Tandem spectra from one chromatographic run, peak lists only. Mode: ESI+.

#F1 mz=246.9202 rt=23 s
strong (>30%): 62.9283 90.9758 158.9628 226.9502
medium (5-30%): 64.9265 67.0531 69.0687 70.0642 73.0276 77.0373 79.0534 81.0702 87.0443 89.0591 91.0538 93.0687 105.0682 242.9237

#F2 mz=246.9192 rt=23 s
strong (>30%): 62.9280 90.9761 226.9502
medium (5-30%): 64.9259 65.0375 67.0537 69.0693 70.0647 71.0482 73.0274 77.0373 79.0533 80.0543 81.0690 87.0428 89.0592 91.0533 158.9628

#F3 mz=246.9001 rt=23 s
strong (>30%): 90.9683 158.9496 226.9315
medium (5-30%): 62.9233 64.9215 65.0328 67.0490 70.0575 73.0211 77.0313 79.0462 81.0628 84.0732 87.0361 89.0518 91.0459 93.0611 105.0591

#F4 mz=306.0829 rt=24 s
strong (>30%): 89.0500 90.9674 158.9475 226.9286
medium (5-30%): 62.9225 67.0471 69.0629 70.0580 71.0413 73.0210 77.0308 79.0462 81.0617 87.0355 91.0448 93.0607 95.0756 133.0727

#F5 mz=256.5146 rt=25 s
strong (>30%): 77.0302 89.0505 90.9667 91.0445 158.9478 226.9283
medium (5-30%): 65.0316 67.0472 69.0624 70.0576 71.0411 73.0210 79.0456 81.0610 87.0349 106.0538 133.0715 140.0539

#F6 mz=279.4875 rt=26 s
strong (>30%): 77.0378 89.0590 90.9754 158.9629 226.9499
medium (5-30%): 65.0376 67.0537 69.0687 70.0646 73.0276 79.0532 81.0685 87.0432 91.0533 93.0690 99.0417 135.0011 140.0674

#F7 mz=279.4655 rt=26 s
strong (>30%): 67.0482 77.0319 87.0363 89.0513 90.9685 91.0464 158.9501 226.9321
medium (5-30%): 65.0327 69.0640 70.0594 73.0217 79.0471 93.0614 123.0695 133.0747 134.9908 140.0553

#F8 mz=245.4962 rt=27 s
strong (>30%): 77.0378 89.0592 90.9754 158.9624 226.9497
medium (5-30%): 62.9282 65.0384 67.0533 70.0642 71.0487 73.0280 79.0534 81.0690 87.0431 91.0536 93.0684 123.0785 140.0665

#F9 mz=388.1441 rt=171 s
strong (>30%): 61.0222 62.9223 65.0313 67.0468 69.0258 69.0626 77.0301 79.0457 81.0610 85.0195 88.0660 91.0444 93.0598 95.0752 105.0584 107.0745 119.0730 131.0706

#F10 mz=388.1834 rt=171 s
strong (>30%): 61.0281 62.9286 67.0533 73.0276 77.0375 79.0535 81.0693 85.0273 88.0754 91.0532 93.0689 105.0684 117.0686 123.0789 129.0682 131.0841
medium (5-30%): 69.0685 107.0844

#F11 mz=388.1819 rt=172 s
strong (>30%): 61.0276 62.9283 67.0534 69.0691 71.0485 73.0272 77.0376 79.0533 81.0691 85.0280 91.0534 93.0687 95.0837 105.0687 117.0685 119.0844 123.0789 131.0839

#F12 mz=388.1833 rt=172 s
strong (>30%): 61.0277 62.9280 67.0532 69.0697 71.0480 73.0281 77.0372 79.0534 81.0690 91.0535 93.0689 95.0846 105.0686 117.0677 119.0844 123.0790 129.0686 131.0841

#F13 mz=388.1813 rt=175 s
strong (>30%): 61.0274 62.9283 65.0380 67.0530 69.0691 71.0484 77.0379 79.0535 81.0691 85.0273 91.0531 93.0692 95.0844 105.0689 109.0633 117.0685 129.0693 131.0842

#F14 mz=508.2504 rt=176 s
strong (>30%): 61.0275 62.9281 67.0534 69.0690 73.0281 77.0379 79.0536 81.0685 85.0272 91.0532 93.0685 95.0847 105.0684 117.0687 119.0840 131.0841
medium (5-30%): 109.0634 159.1152

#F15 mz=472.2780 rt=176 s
strong (>30%): 61.0277 62.9285 67.0533 69.0692 77.0378 79.0535 81.0690 85.0276 91.0389 91.0531 93.0692 95.0844 105.0687 117.0685 119.0840 123.0796 131.0840 145.0996

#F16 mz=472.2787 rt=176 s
strong (>30%): 67.0533 77.0379 79.0532 81.0689 91.0533 93.0693 95.0844 105.0691 109.0637 117.0686 119.0838 131.0844
medium (5-30%): 61.0280 69.0688 71.0487 85.0276 107.0843 129.0677

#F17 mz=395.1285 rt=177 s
strong (>30%): 67.0470 77.0303 79.0455 81.0613 85.0191 91.0445 93.0596 95.0751 105.0579 109.0525 117.0568 119.0726 131.0713
medium (5-30%): 61.0220 62.9221 69.0618 145.0855 159.1003

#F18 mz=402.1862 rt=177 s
strong (>30%): 61.0279 62.9281 67.0532 77.0380 79.0531 81.0695 85.0274 91.0532 93.0690 95.0846 105.0684 117.0687 119.0840 123.0785 131.0839
medium (5-30%): 69.0691 71.0483 145.1000

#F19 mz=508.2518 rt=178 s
strong (>30%): 61.0278 67.0534 69.0691 77.0377 79.0532 81.0687 85.0273 91.0531 93.0687 95.0844 105.0690 107.0845 117.0691 119.0850
medium (5-30%): 62.9284 109.0644 131.0839 173.1305

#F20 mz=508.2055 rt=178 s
strong (>30%): 61.0220 65.0316 67.0469 77.0305 79.0458 81.0616 91.0444 93.0601 95.0753 105.0588 109.0533 117.0569 119.0726 123.0675 131.0713
medium (5-30%): 62.9217 85.0194 107.0739

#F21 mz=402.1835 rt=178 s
strong (>30%): 67.0535 69.0692 77.0376 79.0534 81.0692 85.0276 91.0533 93.0689 95.0843 105.0689 117.0686 119.0853 123.0790 131.0846
medium (5-30%): 61.0274 65.0375 129.0675 145.0998

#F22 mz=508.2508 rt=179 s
strong (>30%): 61.0280 62.9281 67.0536 69.0687 77.0379 79.0534 81.0692 85.0275 91.0531 93.0684 95.0845 105.0689 117.0684 119.0835 131.0840
medium (5-30%): 73.0273 133.1000 159.1147

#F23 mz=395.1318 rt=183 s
strong (>30%): 62.9218 67.0471 69.0628 71.0412 77.0303 79.0456 81.0608 85.0192 91.0285 91.0442 93.0600 95.0747 105.0586 117.0570 119.0722 123.0667 131.0712 145.0845

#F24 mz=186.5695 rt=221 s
strong (>30%): 62.9284 67.0534 70.0645 77.0377 79.0536 88.0746 89.0594 91.0534 98.9829
medium (5-30%): 64.9262 65.0384 69.0692 73.0276 80.9723 81.0688 93.0688 105.0696 107.0845

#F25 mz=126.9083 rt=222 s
strong (>30%): 62.9224 64.9197 67.0468 70.0577 77.0308 79.0458 88.0663 91.0441 98.9736 119.0723
medium (5-30%): 69.0625 71.0415 80.9648 81.0607 87.0350 89.0505 93.0600 123.0664

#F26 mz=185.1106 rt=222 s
strong (>30%): 62.9224 64.9208 67.0473 70.0583 71.0417 77.0311 79.0458 81.0616 88.0667 89.0508 91.0448 98.9738 107.0751 119.0730
medium (5-30%): 69.0266 69.0626 87.0350 95.0757

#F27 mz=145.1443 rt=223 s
strong (>30%): 62.9283 70.0642 88.0750 91.0535 119.0841
medium (5-30%): 64.9263 65.0378 67.0532 69.0329 71.0485 77.0379 79.0532 81.0691 89.0582 93.0689 98.9832 105.0687 107.0842

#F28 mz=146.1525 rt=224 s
strong (>30%): 119.0842
medium (5-30%): 62.9282 64.9262 65.0375 67.0537 69.0332 70.0644 71.0480 77.0380 79.0533 81.0692 88.0749 89.0590 91.0534 98.9832 105.0686 107.0844 120.0882

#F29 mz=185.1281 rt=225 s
strong (>30%): 91.0534 119.0844
medium (5-30%): 62.9285 64.9268 65.0379 67.0532 69.0333 69.0694 70.0645 71.0486 77.0375 79.0535 81.0686 88.0746 89.0596 93.0691 107.0843 120.0883

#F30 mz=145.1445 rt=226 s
strong (>30%): 119.0842
medium (5-30%): 62.9287 64.9264 65.0381 67.0533 69.0325 70.0646 71.0488 77.0381 79.0535 81.0686 88.0750 89.0586 91.0535 98.9831 105.0690 107.0843 120.0881

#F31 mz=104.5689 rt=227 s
strong (>30%): 62.9281 67.0536 69.0332 70.0646 77.0377 88.0749 89.0588 91.0535
medium (5-30%): 64.9264 65.0375 69.0695 71.0483 79.0535 81.0692 83.0481 87.0431 93.0688 103.0532

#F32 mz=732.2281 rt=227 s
strong (>30%): 119.0843
medium (5-30%): 62.9285 67.0535 69.0329 70.0639 77.0378 79.0535 88.0746 91.0532 107.0843 120.0875
weak (<5%): 65.0376 71.0489 81.0694 83.0481 89.0586 93.0686 135.0788

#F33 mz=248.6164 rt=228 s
strong (>30%): 119.0845
medium (5-30%): 62.9283 64.9263 67.0534 69.0325 70.0648 71.0484 77.0375 81.0694 88.0747 89.0586 91.0533 105.0680 107.0842 120.0874 135.0795
weak (<5%): 79.0539 93.0685

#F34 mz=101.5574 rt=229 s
strong (>30%): 62.9221 64.9200 65.0318 67.0472 69.0269 69.0627 70.0582 71.0423 77.0304 79.0457 83.0403 88.0661 89.0499 91.0446 93.0598 95.0753 97.0550 98.9739

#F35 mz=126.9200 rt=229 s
strong (>30%): 62.9284 77.0380 91.0532 119.0843
medium (5-30%): 64.9265 65.0384 67.0537 69.0696 70.0642 71.0485 79.0538 81.0689 87.0429 88.0750 89.0586 95.0844 105.0689 107.0844

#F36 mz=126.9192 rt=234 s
strong (>30%): 62.9283 67.0536 70.0642 77.0374 81.0691 88.0749 89.0591 91.0531
medium (5-30%): 64.9259 69.0693 71.0484 71.0849 73.0276 79.0536 87.0433 93.0688 105.0689 119.0841

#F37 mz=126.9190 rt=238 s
strong (>30%): 62.9282 70.0647 77.0376 79.0538 88.0742 89.0590 91.0535 119.0840
medium (5-30%): 64.9256 67.0536 69.0328 69.0693 71.0484 71.0842 81.0691 87.0423 107.0839 123.0793

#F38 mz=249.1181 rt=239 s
strong (>30%): 119.0846
medium (5-30%): 69.0328 70.0642 91.0533 107.0846 120.0880 135.0790
weak (<5%): 62.9282 65.0376 67.0531 77.0378 79.0534 83.0482 85.0276 88.0747 105.0685 108.0884 117.0682

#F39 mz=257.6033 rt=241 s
strong (>30%): 107.0857 119.0844 119.0943
medium (5-30%): 69.0331 91.0538 120.0881 135.0796
weak (<5%): 79.0535 83.0483 85.0276 105.0688 108.0879 117.0687

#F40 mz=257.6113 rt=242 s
strong (>30%): 107.0855 119.0843 119.0951
medium (5-30%): 69.0331 91.0537 120.0881 135.0795
weak (<5%): 83.0484 85.0277 105.0690 108.0880 117.0687

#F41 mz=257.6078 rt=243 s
strong (>30%): 107.0857 119.0855 119.0970
medium (5-30%): 69.0331 91.0538 120.0882 135.0795
weak (<5%): 61.0278 79.0535 83.0485 85.0276 105.0690 108.0879 117.0687

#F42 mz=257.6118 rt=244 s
strong (>30%): 107.0858 119.0855 119.0975
medium (5-30%): 69.0331 91.0538 120.0883 135.0797
weak (<5%): 61.0278 83.0485 85.0276 105.0689 108.0881 117.0688

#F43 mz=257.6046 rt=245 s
strong (>30%): 107.0857 119.0844 119.0941
medium (5-30%): 69.0330 91.0538 120.0881 135.0795
weak (<5%): 79.0533 83.0483 85.0277 105.0687 108.0878 117.0685

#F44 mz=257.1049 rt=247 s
strong (>30%): 107.0849 119.0849
medium (5-30%): 69.0328 91.0535 120.0878 135.0790
weak (<5%): 77.0380 83.0481 85.0276 105.0686 108.0879

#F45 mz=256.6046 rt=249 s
strong (>30%): 119.0846
medium (5-30%): 69.0326 70.0644 91.0531 107.0845 120.0877 135.0791
weak (<5%): 62.9283 65.0381 67.0531 77.0379 79.0534 83.0482 85.0270 88.0751 89.0589 105.0686 117.0685

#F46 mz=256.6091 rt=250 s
strong (>30%): 119.0846
medium (5-30%): 69.0331 70.0645 91.0534 107.0844 120.0874 135.0791
weak (<5%): 67.0534 71.0480 77.0378 79.0533 81.0691 85.0277 87.0426 88.0749 89.0589 105.0684 117.0680

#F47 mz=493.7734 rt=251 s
strong (>30%): 119.0846
medium (5-30%): 70.0644 91.0533 107.0845 120.0876
weak (<5%): 67.0534 69.0328 77.0376 79.0532 81.0689 88.0743 89.0589 95.0845 105.0684 109.0635 117.0688 135.0789 437.1899

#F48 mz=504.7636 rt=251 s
strong (>30%): 119.0847
medium (5-30%): 67.0532 70.0643 91.0535 107.0844 120.0878
weak (<5%): 69.0329 71.0481 77.0377 79.0536 81.0688 89.0587 95.0847 105.0684 109.0638 117.0682 135.0790 437.1907

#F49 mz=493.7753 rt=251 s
strong (>30%): 119.0846
medium (5-30%): 67.0536 69.0326 70.0645 77.0377 79.0532 89.0584 91.0532 105.0682 107.0846 109.0632 120.0878
weak (<5%): 81.0690 87.0434 93.0690 117.0680 135.0796 437.1907

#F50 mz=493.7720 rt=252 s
strong (>30%): 119.0844
medium (5-30%): 67.0535 70.0647 77.0379 79.0534 81.0691 89.0591 91.0534 105.0686 107.0846 109.0637 120.0876
weak (<5%): 69.0330 69.0692 87.0430 93.0684 95.0845 135.0789

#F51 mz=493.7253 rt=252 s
strong (>30%): 119.0727
medium (5-30%): 67.0468 69.0259 69.0622 70.0577 71.0416 77.0304 79.0455 81.0609 88.0663 89.0501 91.0443 93.0596 95.0752 105.0584 107.0738 109.0528 120.0759

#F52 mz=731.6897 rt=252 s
strong (>30%): 119.0843
medium (5-30%): 67.0535 69.0332 69.0694 70.0644 71.0484 77.0377 79.0532 81.0688 89.0584 91.0533 93.0692 95.0845 105.0692 107.0843 109.0634 120.0877 135.0788

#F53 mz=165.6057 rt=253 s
strong (>30%): 107.0845 119.0840
medium (5-30%): 62.9282 67.0536 69.0332 69.0690 70.0643 77.0378 79.0532 81.0689 89.0584 91.0533 93.0690 95.0845 105.0681 109.0644 121.0635 135.0792

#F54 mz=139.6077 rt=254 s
strong (>30%): 67.0536 91.0534 107.0844 119.0843
medium (5-30%): 62.9285 69.0688 70.0645 71.0483 77.0373 79.0533 81.0688 88.0751 89.0583 93.0688 95.0843 105.0686 109.0633 121.0632

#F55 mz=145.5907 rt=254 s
strong (>30%): 67.0535 93.0686 107.0846 119.0841
medium (5-30%): 62.9283 69.0329 69.0695 70.0641 77.0380 79.0537 81.0692 87.0432 89.0585 91.0529 95.0845 105.0688 109.0633 121.0636

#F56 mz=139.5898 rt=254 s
strong (>30%): 67.0534 70.0643 89.0587 91.0531 107.0846 119.0842
medium (5-30%): 62.9283 69.0690 77.0377 79.0537 81.0692 87.0428 88.0746 93.0691 95.0846 105.0686 109.0633 121.0641

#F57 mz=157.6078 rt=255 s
strong (>30%): 67.0532 77.0378 81.0687 89.0585 91.0531 107.0842 119.0841
medium (5-30%): 62.9285 69.0693 70.0644 73.0273 79.0531 88.0747 93.0685 95.0840 105.0687 109.0640 121.0633

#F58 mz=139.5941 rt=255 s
strong (>30%): 67.0468 70.0576 77.0307 79.0455 81.0608 89.0502 91.0439 107.0735 119.0724
medium (5-30%): 62.9220 69.0255 69.0626 71.0413 88.0662 93.0597 95.0753 105.0586 109.0528

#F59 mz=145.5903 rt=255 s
strong (>30%): 67.0535 69.0689 70.0649 77.0377 79.0537 89.0589 91.0534 93.0688 107.0844 119.0840
medium (5-30%): 62.9285 65.0377 69.0324 71.0483 73.0279 81.0688 95.0851 109.0639

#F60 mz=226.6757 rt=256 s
strong (>30%): 62.9286 67.0539 70.0646 77.0376 79.0537 81.0692 89.0588 91.0530 93.0692 107.0843 119.0842
medium (5-30%): 69.0327 69.0697 71.0484 73.0279 95.0849 105.0694 109.0637

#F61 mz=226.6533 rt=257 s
strong (>30%): 67.0473 70.0583 77.0306 79.0462 89.0508 91.0450 107.0743 119.0733
medium (5-30%): 62.9227 69.0629 71.0416 73.0203 81.0617 87.0351 93.0601 95.0758 105.0588 109.0534

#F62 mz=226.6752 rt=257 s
strong (>30%): 67.0537 77.0378 89.0584 91.0535 119.0840
medium (5-30%): 62.9281 69.0695 70.0648 71.0477 73.0274 79.0532 81.0692 88.0749 93.0687 95.0844 105.0686 107.0842 109.0631

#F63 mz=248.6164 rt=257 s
strong (>30%): 67.0535 79.0537 89.0591 107.0845 119.0842
medium (5-30%): 62.9285 69.0692 70.0642 71.0481 73.0276 77.0378 81.0688 87.0431 91.0531 93.0685 95.0845 105.0683 109.0644

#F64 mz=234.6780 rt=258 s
strong (>30%): 77.0377 89.0588 91.0534 107.0843 119.0845
medium (5-30%): 62.9283 67.0534 69.0691 70.0644 73.0274 73.0459 79.0534 81.0691 87.0431 93.0685 95.0846 105.0680 120.0870

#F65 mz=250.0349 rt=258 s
strong (>30%): 91.0441 119.0726
medium (5-30%): 62.9225 67.0467 69.0262 69.0619 70.0574 71.0412 73.0203 77.0303 79.0457 81.0609 87.0348 89.0499 93.0599 95.0750 105.0575 107.0737

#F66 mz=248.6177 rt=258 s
strong (>30%): 91.0534 107.0842 119.0845
medium (5-30%): 62.9284 67.0537 69.0325 70.0647 71.0486 73.0278 77.0378 79.0535 81.0690 89.0590 93.0694 95.0843 105.0687 109.0639 120.0872

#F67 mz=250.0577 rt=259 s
strong (>30%): 91.0533 119.0842
medium (5-30%): 62.9280 67.0532 69.0332 69.0691 70.0645 71.0488 73.0277 77.0379 79.0534 81.0690 89.0589 93.0691 95.0844 105.0682 107.0845 120.0875

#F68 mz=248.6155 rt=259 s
strong (>30%): 107.0843 119.0844
medium (5-30%): 62.9282 67.0535 69.0325 69.0688 70.0648 71.0478 77.0380 79.0530 81.0691 87.0430 89.0589 91.0535 95.0844 105.0690 109.0638 135.0790

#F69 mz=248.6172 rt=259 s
strong (>30%): 107.0845 119.0844
medium (5-30%): 67.0532 69.0327 69.0689 71.0483 73.0279 77.0379 79.0531 81.0689 89.0584 91.0531 93.0688 95.0845 105.0685 109.0634 123.0793 135.0787

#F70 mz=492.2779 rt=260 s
strong (>30%): 91.0535 107.0844 119.0844
medium (5-30%): 67.0535 69.0331 69.0690 73.0279 77.0378 79.0535 81.0690 87.0433 89.0590 93.0689 95.0843 105.0685 109.0641 120.0872 123.0794

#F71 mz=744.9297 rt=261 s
strong (>30%): 81.0690 95.0845 107.0844 109.0637 119.0844 123.0789
medium (5-30%): 67.0532 69.0330 79.0535 91.0535 93.0691 95.0483 105.0686 111.0793 121.0998 147.1154 175.1098 233.1527

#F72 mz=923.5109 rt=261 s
strong (>30%): 69.0329 81.0318 81.0703 93.0688 95.0485 95.0852 105.0676 107.0828 109.0268 109.0630 119.0832 151.0375 165.1264
medium (5-30%): 99.0431 127.0770 175.1095 193.1200 205.1192

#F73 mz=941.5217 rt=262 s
strong (>30%): 69.0319 81.0687 95.0845 109.0629 111.0801 123.0792 137.0951 147.1145
medium (5-30%): 93.0685 95.0484 97.0649 109.1006 113.0588 149.0951 157.0995 161.0948 165.0889 175.1115

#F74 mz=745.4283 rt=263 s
strong (>30%): 81.0692 95.0482 95.0847 107.0843 109.0636 111.0792 119.0843 121.1000 123.0792 147.1153 175.1103 233.1524
medium (5-30%): 93.0692 99.0431 109.0273 165.0895 193.1207 215.1417

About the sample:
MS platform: 6540 Q-TOF LC/MS
Preparation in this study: Purified toxin standards analysed by reverse-phase LC-MS/MS on an Agilent 6540 Q-TOF.
Run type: standard
Material: maitotoxin-3
Title: MetaboLights MTBLS599 - GNPS Marine toxins spectral database for dereplication purpose
MassIVE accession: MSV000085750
